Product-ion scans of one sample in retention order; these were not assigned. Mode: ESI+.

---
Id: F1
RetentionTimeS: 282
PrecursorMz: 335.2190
peaks:
  81.038: 0.03
  119.081: 0.03
  156.092: 0.03
  165.089: 0.03
  187.116: 0.02
  257.219: 0.03
  319.222: 0.04
  333.159: 0.03
  333.217: 0.03
  335.215: 1.00

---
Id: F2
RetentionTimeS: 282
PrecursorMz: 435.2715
peaks:
  83.048: 0.03
  97.104: 0.05
  227.130: 0.04
  232.121: 0.06
  275.125: 0.03
  301.177: 0.03
  382.287: 0.03
  417.254: 0.03
  433.253: 0.20
  435.270: 1.00

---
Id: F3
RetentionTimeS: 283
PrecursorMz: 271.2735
peaks:
  135.087: 0.07
  145.097: 0.08
  164.149: 0.08
  233.827: 0.08
  240.231: 0.46
  241.235: 0.09
  253.184: 0.09
  254.078: 0.09
  254.243: 0.09
  271.270: 1.00

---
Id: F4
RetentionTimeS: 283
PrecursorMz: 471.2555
peaks:
  126.088: 0.39
  157.088: 0.41
  181.121: 0.40
  227.126: 0.39
  245.134: 1.00
  281.161: 0.38
  283.148: 0.48
  435.259: 0.38
  453.234: 0.81
  471.258: 0.44

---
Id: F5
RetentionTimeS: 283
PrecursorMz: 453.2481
peaks:
  227.123: 0.18
  267.165: 0.16
  277.173: 0.13
  283.139: 0.14
  283.173: 0.13
  291.156: 0.13
  433.261: 0.17
  437.240: 0.23
  451.269: 0.65
  453.243: 1.00

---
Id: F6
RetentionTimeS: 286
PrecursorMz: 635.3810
peaks:
  337.109: 0.27
  369.242: 0.25
  388.222: 0.22
  599.361: 0.21
  617.348: 0.21
  617.398: 0.23
  632.347: 0.24
  633.296: 0.33
  633.361: 0.84
  635.383: 1.00

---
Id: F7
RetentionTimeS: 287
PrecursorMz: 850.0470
peaks:
  241.144: 0.12
  261.057: 0.09
  262.136: 0.10
  263.124: 0.09
  543.962: 0.14
  675.986: 0.22
  808.002: 1.00
  809.000: 0.25
  847.526: 0.09
  850.037: 0.47

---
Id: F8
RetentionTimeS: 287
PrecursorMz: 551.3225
peaks:
  251.120: 0.19
  293.167: 0.14
  319.192: 0.18
  504.266: 0.14
  530.345: 0.17
  548.365: 0.24
  549.304: 0.64
  549.361: 0.16
  549.378: 0.14
  551.323: 1.00

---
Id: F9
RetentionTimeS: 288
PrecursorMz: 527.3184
peaks:
  165.126: 0.59
  221.119: 0.57
  223.166: 0.51
  227.129: 0.57
  233.079: 0.49
  319.232: 0.49
  373.234: 0.55
  477.323: 0.53
  525.257: 1.00
  525.293: 0.99

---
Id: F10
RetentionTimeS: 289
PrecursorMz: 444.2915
peaks:
  153.083: 0.54
  154.129: 0.52
  197.125: 0.88
  198.024: 0.55
  233.074: 0.66
  267.199: 1.00
  341.193: 0.55
  411.256: 0.69
  417.241: 0.54
  425.179: 0.50

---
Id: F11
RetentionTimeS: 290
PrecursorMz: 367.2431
peaks:
  98.979: 0.07
  111.071: 0.08
  125.096: 0.09
  229.153: 0.07
  231.124: 0.07
  232.193: 0.08
  234.119: 0.07
  279.160: 0.08
  365.130: 0.12
  367.248: 1.00

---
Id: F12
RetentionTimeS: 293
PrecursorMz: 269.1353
peaks:
  115.039: 0.05
  153.130: 0.05
  181.160: 0.06
  223.175: 0.05
  229.210: 0.09
  234.228: 0.05
  248.119: 0.06
  251.203: 0.13
  267.253: 0.05
  269.134: 1.00

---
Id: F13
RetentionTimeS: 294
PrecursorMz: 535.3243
peaks:
  184.071: 0.97
  241.182: 0.27
  248.129: 0.26
  280.266: 0.28
  298.263: 0.30
  309.172: 0.27
  316.280: 0.53
  335.183: 0.25
  393.226: 0.27
  533.313: 1.00

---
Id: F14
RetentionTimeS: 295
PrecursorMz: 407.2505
peaks:
  93.049: 0.13
  121.041: 0.55
  171.141: 0.98
  257.048: 0.18
  371.253: 0.15
  389.244: 0.53
  390.252: 0.25
  405.236: 0.20
  405.269: 0.18
  407.250: 1.00

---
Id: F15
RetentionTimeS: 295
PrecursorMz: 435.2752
peaks:
  147.081: 0.28
  178.074: 0.24
  223.128: 0.21
  233.152: 0.21
  237.148: 0.21
  375.123: 0.24
  403.103: 0.32
  404.111: 0.30
  433.148: 1.00
  433.253: 0.84

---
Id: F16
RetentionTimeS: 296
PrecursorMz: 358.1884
peaks:
  101.053: 0.07
  167.108: 0.07
  168.106: 0.06
  254.248: 1.00
  255.252: 0.21
  299.180: 0.08
  341.198: 0.06
  341.229: 0.10
  342.251: 0.09
  358.191: 0.29

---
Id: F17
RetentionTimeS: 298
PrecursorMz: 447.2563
peaks:
  177.054: 0.14
  207.172: 0.12
  213.112: 0.12
  261.153: 0.11
  319.141: 0.27
  337.216: 0.12
  405.217: 0.11
  429.255: 0.24
  445.239: 1.00
  447.254: 0.24

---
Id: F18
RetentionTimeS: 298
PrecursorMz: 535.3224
peaks:
  104.109: 0.19
  221.116: 0.21
  227.161: 0.16
  347.176: 0.20
  475.267: 0.17
  485.332: 0.16
  532.288: 0.18
  533.263: 0.20
  533.314: 0.65
  535.327: 1.00

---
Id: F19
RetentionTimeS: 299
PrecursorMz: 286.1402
peaks:
  95.057: 0.10
  133.087: 0.08
  173.057: 0.08
  201.052: 0.66
  202.063: 0.29
  229.143: 0.09
  240.231: 0.12
  241.234: 0.11
  284.178: 0.09
  286.144: 1.00

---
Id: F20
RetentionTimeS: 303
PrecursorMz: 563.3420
peaks:
  183.093: 0.11
  249.111: 0.06
  269.137: 0.06
  285.194: 0.08
  339.197: 0.07
  389.224: 0.06
  445.261: 0.12
  527.313: 0.07
  561.338: 0.24
  563.346: 1.00

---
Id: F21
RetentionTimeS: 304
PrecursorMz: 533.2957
peaks:
  163.076: 0.06
  177.125: 0.05
  315.189: 0.06
  407.184: 0.07
  459.239: 0.05
  475.295: 0.06
  531.282: 0.10
  531.320: 0.10
  531.379: 0.09
  533.291: 1.00

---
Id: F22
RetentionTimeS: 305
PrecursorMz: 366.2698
peaks:
  87.042: 0.12
  110.073: 0.24
  156.081: 0.25
  163.080: 0.13
  170.082: 0.20
  180.071: 0.13
  348.256: 0.25
  349.293: 0.15
  364.186: 0.19
  366.270: 1.00

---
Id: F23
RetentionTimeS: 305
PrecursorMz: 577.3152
peaks:
  191.106: 0.17
  265.140: 0.20
  291.194: 0.16
  317.178: 0.14
  337.190: 0.14
  352.232: 0.17
  363.222: 0.20
  575.310: 0.23
  575.350: 0.22
  577.315: 1.00

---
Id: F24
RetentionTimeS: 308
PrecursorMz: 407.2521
peaks:
  93.069: 0.83
  96.045: 0.91
  109.097: 0.98
  188.084: 0.91
  217.076: 0.84
  222.164: 0.80
  249.182: 1.00
  343.268: 0.88
  391.257: 1.00
  405.234: 0.98

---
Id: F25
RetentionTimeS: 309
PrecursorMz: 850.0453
peaks:
  243.124: 0.10
  309.118: 0.09
  379.238: 0.10
  421.285: 0.13
  611.407: 0.09
  675.986: 0.16
  676.985: 0.12
  807.994: 1.00
  848.501: 0.09
  850.053: 0.41

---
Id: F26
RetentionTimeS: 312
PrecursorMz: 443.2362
peaks:
  107.086: 0.17
  163.150: 0.14
  175.112: 0.19
  255.145: 0.17
  338.294: 0.21
  399.167: 0.28
  408.255: 0.13
  426.264: 0.16
  441.221: 0.19
  443.232: 1.00

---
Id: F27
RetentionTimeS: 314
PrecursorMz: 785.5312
peaks:
  268.261: 1.00
  269.265: 0.18
  371.324: 0.69
  372.326: 0.11

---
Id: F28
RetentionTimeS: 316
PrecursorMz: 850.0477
peaks:
  563.964: 0.06
  675.982: 0.15
  696.003: 0.05
  808.003: 1.00
  809.005: 0.19
  850.048: 0.35

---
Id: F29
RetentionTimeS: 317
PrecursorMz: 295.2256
peaks:
  95.082: 0.09
  148.120: 0.08
  181.122: 0.09
  189.110: 0.21
  259.200: 0.08
  277.218: 1.00
  278.215: 0.23
  279.203: 0.09
  279.239: 0.08
  295.228: 0.80

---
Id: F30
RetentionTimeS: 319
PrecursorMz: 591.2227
peaks:
  95.050: 0.21
  137.057: 0.28
  177.090: 0.26
  199.123: 0.21
  205.050: 0.24
  227.128: 0.21
  247.058: 1.00
  248.054: 0.31
  249.061: 0.29
  327.160: 0.37

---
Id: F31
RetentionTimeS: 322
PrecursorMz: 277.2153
peaks:
  135.078: 0.86
  139.143: 0.83
  176.142: 0.97
  184.160: 0.76
  192.140: 0.70
  231.133: 0.84
  236.052: 1.00
  259.160: 0.70
  261.087: 0.90
  261.215: 1.00

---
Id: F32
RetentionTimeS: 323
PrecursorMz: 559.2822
peaks:
  113.098: 0.54
  145.052: 0.96
  177.113: 0.64
  225.008: 1.00
  335.281: 0.68
  379.308: 0.96
  556.320: 0.48
  557.290: 0.48
  557.338: 0.64
  559.284: 0.84

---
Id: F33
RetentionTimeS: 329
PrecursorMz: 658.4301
peaks:
  278.284: 0.07
  308.292: 0.29
  309.296: 0.05
  326.305: 0.15
  337.103: 0.05
  344.314: 1.00
  345.317: 0.21

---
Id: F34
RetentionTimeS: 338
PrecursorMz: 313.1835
peaks:
  91.053: 0.35
  113.096: 0.34
  149.059: 1.00
  268.259: 0.24
  275.195: 0.25
  277.220: 0.22
  293.208: 0.79
  294.218: 0.31
  295.227: 0.31
  313.182: 0.89

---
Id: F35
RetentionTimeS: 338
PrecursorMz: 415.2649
peaks:
  99.043: 0.07
  149.134: 0.05
  175.148: 0.05
  191.180: 0.05
  219.208: 0.05
  223.138: 0.04
  227.072: 0.04
  249.164: 0.05
  361.271: 0.05
  415.267: 1.00

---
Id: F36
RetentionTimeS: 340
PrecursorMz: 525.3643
peaks:
  133.088: 0.05
  177.113: 0.04
  199.169: 1.00
  200.172: 0.17
  525.358: 0.10

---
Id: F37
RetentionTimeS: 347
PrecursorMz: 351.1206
peaks:
  178.137: 0.16
  207.147: 0.15
  249.118: 0.12
  253.192: 0.16
  273.146: 0.14
  287.163: 0.15
  333.244: 0.12
  334.245: 0.13
  349.238: 0.19
  351.122: 1.00

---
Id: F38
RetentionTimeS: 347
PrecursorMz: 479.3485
peaks:
  109.064: 0.33
  203.133: 0.25
  207.097: 0.22
  296.298: 0.38
  308.293: 1.00
  309.298: 0.24
  445.280: 0.28
  459.289: 0.24
  477.299: 0.80
  479.355: 0.51

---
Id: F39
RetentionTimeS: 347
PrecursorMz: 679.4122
peaks:
  109.103: 0.06
  239.176: 0.06
  352.193: 0.04
  379.236: 0.05
  491.312: 0.22
  492.323: 0.06
  515.318: 0.06
  661.367: 0.05
  677.367: 0.38
  679.420: 1.00

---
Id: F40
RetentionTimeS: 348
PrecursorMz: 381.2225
peaks:
  99.041: 0.21
  141.085: 0.14
  156.074: 0.20
  165.086: 0.17
  176.065: 0.14
  209.120: 0.15
  279.170: 0.17
  297.259: 0.16
  363.251: 0.18
  379.242: 1.00

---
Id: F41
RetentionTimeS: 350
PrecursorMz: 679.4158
peaks:
  99.044: 0.24
  209.113: 0.24
  217.124: 0.24
  227.204: 0.22
  350.229: 0.22
  491.322: 0.24
  677.335: 0.33
  677.390: 0.61
  677.422: 0.73
  679.409: 1.00

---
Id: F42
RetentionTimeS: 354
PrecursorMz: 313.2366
peaks:
  148.123: 0.10
  149.062: 0.45
  154.061: 0.14
  175.149: 0.11
  188.035: 0.10
  207.132: 0.10
  221.192: 0.12
  249.223: 0.11
  296.266: 0.14
  296.298: 1.00

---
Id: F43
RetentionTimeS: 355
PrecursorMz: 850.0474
peaks:
  245.932: 0.05
  259.207: 0.06
  563.958: 0.05
  583.980: 0.05
  675.966: 0.07
  676.017: 0.08
  808.002: 1.00
  808.991: 0.11
  848.503: 0.05
  850.045: 0.40

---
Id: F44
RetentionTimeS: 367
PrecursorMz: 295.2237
peaks:
  93.066: 0.09
  99.082: 0.17
  149.130: 0.08
  161.135: 0.11
  179.138: 0.20
  241.191: 0.13
  259.212: 0.18
  277.215: 1.00
  278.220: 0.29
  295.222: 0.58

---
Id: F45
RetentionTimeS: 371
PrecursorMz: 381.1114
peaks:
  119.091: 0.29
  163.147: 0.26
  195.101: 0.25
  265.172: 0.26
  279.234: 0.26
  326.249: 0.22
  345.272: 0.35
  359.208: 0.23
  379.248: 0.32
  381.111: 1.00

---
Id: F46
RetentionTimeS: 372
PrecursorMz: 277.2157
peaks:
  99.081: 0.14
  125.057: 0.18
  135.084: 0.20
  149.089: 0.16
  163.109: 0.14
  165.125: 0.13
  201.166: 0.14
  217.188: 0.12
  261.205: 0.34
  277.218: 1.00

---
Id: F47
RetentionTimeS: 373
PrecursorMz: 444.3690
peaks:
  84.079: 0.50
  107.046: 0.64
  145.051: 1.00
  159.095: 0.78
  227.204: 0.48
  234.160: 0.43
  235.131: 0.43
  287.227: 0.57
  293.164: 0.50
  329.211: 0.43

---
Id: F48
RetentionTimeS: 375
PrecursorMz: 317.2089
peaks:
  84.081: 0.08
  89.061: 0.08
  95.084: 0.08
  105.068: 0.06
  149.057: 0.25
  182.226: 0.06
  207.209: 0.08
  229.169: 0.07
  257.220: 0.05
  317.210: 1.00

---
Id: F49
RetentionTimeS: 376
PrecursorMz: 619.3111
peaks:
  133.086: 0.15
  177.113: 0.20
  221.137: 0.14
  234.153: 0.12
  499.351: 0.12
  539.409: 1.00
  540.407: 0.31
  541.419: 0.19
  617.391: 0.22
  619.312: 0.91

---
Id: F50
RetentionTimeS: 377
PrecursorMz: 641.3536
peaks:
  133.086: 0.18
  177.111: 0.04
  227.199: 1.00
  228.200: 0.23
  283.177: 0.05
  561.390: 0.87
  562.404: 0.22
  563.393: 0.09

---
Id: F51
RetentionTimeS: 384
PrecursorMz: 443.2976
peaks:
  85.105: 0.06
  126.105: 0.07
  137.132: 0.06
  163.069: 0.07
  325.247: 0.07
  381.201: 0.06
  423.364: 0.08
  441.272: 0.07
  441.317: 0.15
  443.299: 1.00

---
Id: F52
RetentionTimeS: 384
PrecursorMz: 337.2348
peaks:
  91.049: 0.20
  98.984: 0.19
  123.114: 0.20
  138.102: 0.25
  208.125: 0.23
  273.184: 0.28
  291.194: 0.78
  292.200: 0.29
  335.227: 0.26
  337.231: 1.00

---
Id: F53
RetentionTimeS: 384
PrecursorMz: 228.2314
peaks:
  109.098: 0.02
  123.078: 0.06
  124.084: 0.08
  139.070: 0.04
  169.088: 0.08
  185.148: 0.08
  209.146: 0.06
  209.198: 0.14
  228.235: 1.00

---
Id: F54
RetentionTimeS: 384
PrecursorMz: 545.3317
peaks:
  105.030: 0.70
  163.072: 0.94
  181.112: 0.52
  206.125: 0.48
  209.153: 0.53
  253.199: 0.59
  271.119: 0.55
  287.250: 0.52
  401.231: 0.47
  543.318: 1.00

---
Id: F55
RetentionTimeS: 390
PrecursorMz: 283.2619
peaks:
  95.083: 0.26
  98.101: 0.28
  113.133: 0.47
  143.101: 0.41
  167.135: 0.29
  205.188: 0.26
  242.283: 0.39
  247.238: 1.00
  265.246: 0.36
  283.265: 0.51

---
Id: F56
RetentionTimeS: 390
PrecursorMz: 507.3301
peaks:
  89.057: 0.10
  109.063: 0.11
  125.095: 0.09
  133.083: 0.13
  177.112: 0.09
  177.166: 0.09
  265.160: 0.08
  491.376: 0.08
  505.321: 0.18
  507.329: 1.00

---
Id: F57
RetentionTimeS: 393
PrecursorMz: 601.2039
peaks:
  111.080: 0.02
  133.086: 0.03
  233.077: 0.13
  279.146: 0.02
  283.253: 0.03
  381.094: 0.09
  382.097: 0.03
  479.165: 0.04
  599.375: 0.03
  601.201: 1.00

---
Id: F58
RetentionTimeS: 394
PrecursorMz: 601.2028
peaks:
  177.115: 0.04
  233.078: 0.14
  234.081: 0.03
  285.245: 0.03
  381.093: 0.15
  479.171: 0.07
  598.461: 0.04
  599.364: 0.05
  599.406: 0.03
  601.205: 1.00

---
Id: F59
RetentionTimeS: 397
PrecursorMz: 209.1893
peaks:
  111.117: 0.36
  151.146: 0.21
  190.075: 0.12
  191.180: 0.33
  209.191: 1.00

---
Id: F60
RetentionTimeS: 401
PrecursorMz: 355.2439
peaks:
  95.084: 0.02
  190.121: 0.02
  261.225: 0.03
  324.318: 0.02
  325.332: 0.02
  331.296: 0.03
  332.303: 0.02
  353.272: 0.02
  353.312: 0.02
  355.249: 1.00

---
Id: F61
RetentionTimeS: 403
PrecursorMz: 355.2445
peaks:
  132.032: 0.59
  159.118: 0.56
  169.091: 0.56
  217.065: 0.50
  221.116: 0.59
  261.233: 0.53
  292.110: 0.53
  321.251: 0.60
  324.325: 1.00
  353.252: 0.53

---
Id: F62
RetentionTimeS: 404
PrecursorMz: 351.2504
peaks:
  121.065: 0.05
  151.099: 0.05
  189.163: 0.03
  307.185: 0.03
  333.209: 0.07
  333.294: 0.05
  334.302: 0.04
  349.205: 0.05
  349.267: 0.05
  351.252: 1.00

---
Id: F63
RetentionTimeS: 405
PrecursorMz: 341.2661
peaks:
  111.048: 0.03
  137.134: 0.03
  151.117: 0.03
  163.079: 0.04
  183.136: 0.03
  187.136: 0.03
  198.164: 0.03
  339.245: 0.11
  339.304: 0.04
  341.263: 1.00

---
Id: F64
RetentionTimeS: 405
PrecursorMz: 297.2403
peaks:
  135.118: 0.17
  159.082: 0.14
  165.122: 0.14
  178.157: 0.18
  180.150: 0.15
  245.224: 0.16
  255.225: 0.18
  257.247: 0.22
  281.242: 0.31
  297.237: 1.00

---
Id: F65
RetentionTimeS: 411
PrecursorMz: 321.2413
peaks:
  85.100: 0.08
  125.097: 0.07
  141.098: 0.09
  167.088: 0.08
  231.168: 0.07
  275.199: 0.07
  276.218: 0.08
  309.222: 0.08
  319.217: 0.10
  321.244: 1.00

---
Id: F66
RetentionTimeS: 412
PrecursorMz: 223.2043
peaks:
  93.063: 0.40
  95.082: 0.48
  97.059: 0.43
  107.083: 0.52
  121.108: 0.54
  135.118: 0.90
  149.133: 0.66
  163.134: 0.43
  205.197: 1.00
  206.200: 0.60

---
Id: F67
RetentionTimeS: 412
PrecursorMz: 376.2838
peaks:
  109.106: 0.36
  131.073: 0.49
  149.055: 0.67
  183.209: 0.48
  195.127: 1.00
  273.217: 0.51
  285.276: 0.36
  302.252: 0.45
  373.227: 0.46
  374.227: 0.39

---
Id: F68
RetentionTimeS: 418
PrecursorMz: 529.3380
peaks:
  319.141: 0.09
  320.147: 0.03
  413.261: 0.02
  435.373: 0.03
  452.396: 0.04
  471.336: 0.03
  526.442: 0.02
  527.343: 0.03
  527.384: 0.08
  529.337: 1.00

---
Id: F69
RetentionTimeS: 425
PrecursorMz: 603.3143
peaks:
  283.264: 0.09
  285.278: 0.07
  309.197: 0.09
  327.204: 0.08
  347.264: 0.07
  483.367: 0.10
  523.422: 0.48
  524.426: 0.09
  601.394: 0.12
  603.315: 1.00

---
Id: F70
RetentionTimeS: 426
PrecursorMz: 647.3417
peaks:
  193.043: 0.02
  239.087: 0.02
  337.105: 0.02
  347.251: 0.03
  527.387: 0.16
  528.398: 0.03
  567.439: 0.08
  568.448: 0.03
  645.409: 0.04
  647.334: 1.00

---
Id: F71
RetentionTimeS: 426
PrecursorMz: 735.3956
peaks:
  281.249: 0.01
  309.128: 0.02
  615.445: 0.08
  616.454: 0.02
  617.455: 0.01
  655.497: 0.04
  656.507: 0.02
  732.458: 0.01
  733.472: 0.03
  735.393: 1.00

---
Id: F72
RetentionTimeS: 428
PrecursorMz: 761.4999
peaks:
  221.155: 0.01
  281.247: 0.01
  317.217: 0.01
  449.328: 0.01
  677.473: 0.02
  678.450: 0.01
  679.485: 0.01
  758.549: 0.02
  759.505: 0.01
  761.506: 1.00

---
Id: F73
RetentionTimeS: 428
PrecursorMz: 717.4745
peaks:
  282.250: 0.01
  317.169: 0.01
  427.319: 0.01
  463.252: 0.01
  633.455: 0.02
  634.465: 0.02
  635.461: 0.02
  714.539: 0.01
  715.439: 0.02
  717.474: 1.00

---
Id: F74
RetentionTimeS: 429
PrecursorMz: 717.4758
peaks:
  117.090: 0.02
  281.245: 0.02
  391.243: 0.01
  463.245: 0.02
  634.459: 0.03
  635.470: 0.02
  714.480: 0.02
  714.519: 0.02
  715.472: 0.03
  717.473: 1.00

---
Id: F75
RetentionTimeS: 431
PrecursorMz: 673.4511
peaks:
  119.087: 0.01
  281.239: 0.01
  311.211: 0.01
  337.095: 0.01
  347.252: 0.06
  348.253: 0.01
  419.220: 0.02
  671.395: 0.01
  671.439: 0.02
  673.447: 1.00

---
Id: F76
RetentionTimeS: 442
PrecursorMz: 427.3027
peaks:
  97.102: 0.05
  109.060: 0.05
  192.153: 0.04
  203.183: 0.05
  324.322: 0.06
  384.188: 0.09
  385.187: 0.05
  425.284: 0.07
  425.355: 0.10
  427.300: 1.00

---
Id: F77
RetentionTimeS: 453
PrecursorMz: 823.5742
peaks:
  131.075: 0.01
  157.092: 0.01
  163.111: 0.01
  309.276: 0.01
  497.357: 0.01
  761.534: 0.01
  819.546: 0.01
  819.629: 0.01
  821.527: 0.01
  823.574: 1.00

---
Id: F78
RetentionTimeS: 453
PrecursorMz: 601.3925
peaks:
  284.265: 0.01
  305.153: 0.01
  320.143: 0.01
  345.148: 0.02
  363.161: 0.09
  364.160: 0.01
  543.384: 0.10
  544.394: 0.04
  599.409: 0.02
  601.390: 1.00

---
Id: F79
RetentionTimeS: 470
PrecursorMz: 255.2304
peaks:
  97.098: 0.11
  107.089: 0.11
  121.102: 0.15
  135.124: 0.11
  191.182: 0.32
  205.198: 0.24
  209.192: 0.40
  223.207: 0.15
  237.226: 0.10
  255.234: 1.00

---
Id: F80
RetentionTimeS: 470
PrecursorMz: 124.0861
peaks:
  123.080: 0.04
  123.118: 0.06
  124.041: 0.10
  124.086: 1.00

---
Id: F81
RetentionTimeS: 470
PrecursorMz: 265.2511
peaks:
  95.082: 0.23
  97.096: 0.15
  121.097: 0.18
  150.136: 0.08
  181.137: 0.13
  189.093: 0.18
  247.239: 0.40
  248.233: 0.11
  265.248: 1.00

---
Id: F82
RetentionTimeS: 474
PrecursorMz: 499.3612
peaks:
  167.105: 0.04
  298.287: 0.02
  381.270: 0.08
  382.276: 0.04
  419.367: 0.11
  423.286: 0.05
  439.314: 0.03
  463.377: 0.02
  497.359: 0.31
  499.360: 1.00

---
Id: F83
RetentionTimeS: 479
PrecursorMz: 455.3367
peaks:
  83.085: 0.53
  97.100: 0.53
  115.114: 0.56
  123.080: 0.60
  149.136: 0.63
  239.119: 0.53
  437.341: 1.00
  438.319: 0.82
  453.298: 0.66
  453.327: 0.60

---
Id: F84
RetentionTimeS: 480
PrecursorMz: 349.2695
peaks:
  127.112: 0.18
  185.119: 0.15
  197.116: 0.14
  235.139: 0.17
  251.122: 0.13
  259.245: 0.18
  291.119: 0.16
  347.178: 0.15
  347.268: 0.17
  349.274: 1.00

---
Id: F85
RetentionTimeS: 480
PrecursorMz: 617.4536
peaks:
  95.081: 0.18
  117.093: 0.23
  163.151: 0.21
  261.154: 0.19
  318.180: 0.25
  319.191: 0.33
  449.435: 0.19
  614.397: 0.25
  615.439: 0.59
  617.458: 1.00

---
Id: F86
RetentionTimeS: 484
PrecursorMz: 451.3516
peaks:
  135.112: 0.15
  149.131: 0.16
  187.148: 0.45
  189.160: 0.16
  201.169: 0.27
  203.178: 0.22
  215.185: 0.21
  261.189: 0.15
  391.336: 0.28
  451.352: 1.00

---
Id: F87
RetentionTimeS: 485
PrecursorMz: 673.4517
peaks:
  120.088: 0.01
  133.083: 0.01
  175.145: 0.01
  349.180: 0.02
  389.178: 0.01
  407.191: 0.05
  615.442: 0.07
  616.453: 0.03
  671.455: 0.02
  673.450: 1.00

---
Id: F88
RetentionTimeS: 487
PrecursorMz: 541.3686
peaks:
  115.057: 0.01
  167.105: 0.01
  175.160: 0.01
  179.107: 0.01
  275.111: 0.12
  276.113: 0.01
  463.403: 0.03
  483.364: 0.02
  498.259: 0.01
  541.374: 1.00

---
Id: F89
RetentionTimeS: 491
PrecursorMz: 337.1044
peaks:
  141.088: 0.08
  238.130: 0.10
  240.055: 0.06
  275.273: 0.09
  277.168: 0.08
  293.274: 0.06
  302.099: 0.07
  309.312: 0.05
  335.224: 0.06
  337.109: 1.00

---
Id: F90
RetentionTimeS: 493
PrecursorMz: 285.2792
peaks:
  97.068: 0.09
  102.073: 0.06
  103.069: 0.07
  122.101: 0.06
  135.124: 0.06
  154.137: 0.08
  209.180: 0.06
  215.209: 0.06
  226.186: 0.06
  285.281: 1.00

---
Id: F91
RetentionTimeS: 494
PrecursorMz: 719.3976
peaks:
  223.127: 0.03
  239.085: 0.04
  321.118: 0.03
  337.116: 0.04
  599.449: 0.09
  615.451: 0.05
  639.501: 0.04
  717.429: 0.04
  717.505: 0.12
  719.402: 1.00

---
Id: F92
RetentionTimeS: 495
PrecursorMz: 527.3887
peaks:
  163.109: 0.04
  205.120: 0.05
  524.358: 0.09
  524.382: 0.11
  524.855: 0.16
  524.882: 0.15
  525.364: 0.10
  525.431: 0.05
  525.848: 0.05
  527.393: 1.00

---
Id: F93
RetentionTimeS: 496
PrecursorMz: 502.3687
peaks:
  101.098: 0.09
  115.113: 0.77
  117.092: 1.00
  118.095: 0.11
  135.102: 0.09
  173.154: 0.58
  175.132: 0.71
  233.174: 0.49
  291.217: 0.22
  407.308: 0.07

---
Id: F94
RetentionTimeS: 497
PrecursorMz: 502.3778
peaks:
  101.096: 0.07
  115.075: 0.08
  115.110: 0.42
  117.090: 1.00
  173.153: 0.31
  175.132: 0.44
  176.136: 0.07
  233.174: 0.34
  291.217: 0.08
  349.260: 0.09

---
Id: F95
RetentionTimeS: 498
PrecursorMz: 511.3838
peaks:
  81.030: 0.14
  115.111: 0.66
  117.090: 0.51
  173.152: 1.00
  175.132: 0.32
  231.193: 0.30
  233.174: 0.29
  249.200: 0.10
  291.212: 0.12
  429.279: 0.10

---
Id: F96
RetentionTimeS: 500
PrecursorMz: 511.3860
peaks:
  81.030: 0.20
  115.112: 0.67
  117.089: 0.46
  173.153: 1.00
  174.156: 0.14
  175.133: 0.44
  214.154: 0.18
  231.194: 0.25
  233.175: 0.37
  291.214: 0.14

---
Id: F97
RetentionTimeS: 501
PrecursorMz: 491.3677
peaks:
  99.119: 0.20
  171.123: 0.16
  189.084: 0.17
  217.120: 0.17
  217.196: 0.26
  233.113: 0.17
  235.129: 1.00
  236.131: 0.15
  489.328: 0.16
  489.371: 0.19

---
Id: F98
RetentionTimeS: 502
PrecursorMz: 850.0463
peaks:
  86.104: 0.06
  161.089: 0.07
  227.919: 0.07
  259.171: 0.06
  319.940: 0.06
  563.979: 0.07
  808.005: 1.00
  809.006: 0.26
  847.582: 0.16
  850.036: 0.24

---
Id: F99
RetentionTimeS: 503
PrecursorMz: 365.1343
peaks:
  185.150: 0.10
  233.224: 0.06
  244.101: 0.05
  268.216: 0.07
  291.209: 0.05
  307.180: 0.05
  363.140: 0.06
  363.194: 0.07
  363.282: 0.11
  365.130: 1.00

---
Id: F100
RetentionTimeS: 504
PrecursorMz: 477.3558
peaks:
  140.908: 0.04
  143.104: 0.04
  147.076: 0.04
  151.118: 0.07
  223.134: 0.04
  233.117: 0.04
  419.228: 0.08
  475.314: 0.05
  475.351: 0.05
  477.354: 1.00

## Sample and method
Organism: Homo sapiens
Acquired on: maXis
Preparation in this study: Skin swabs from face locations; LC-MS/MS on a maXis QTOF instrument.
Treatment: Colgate facial cleanser
Material: facial skin swab
Time: day 1, 4 hours after first use
Data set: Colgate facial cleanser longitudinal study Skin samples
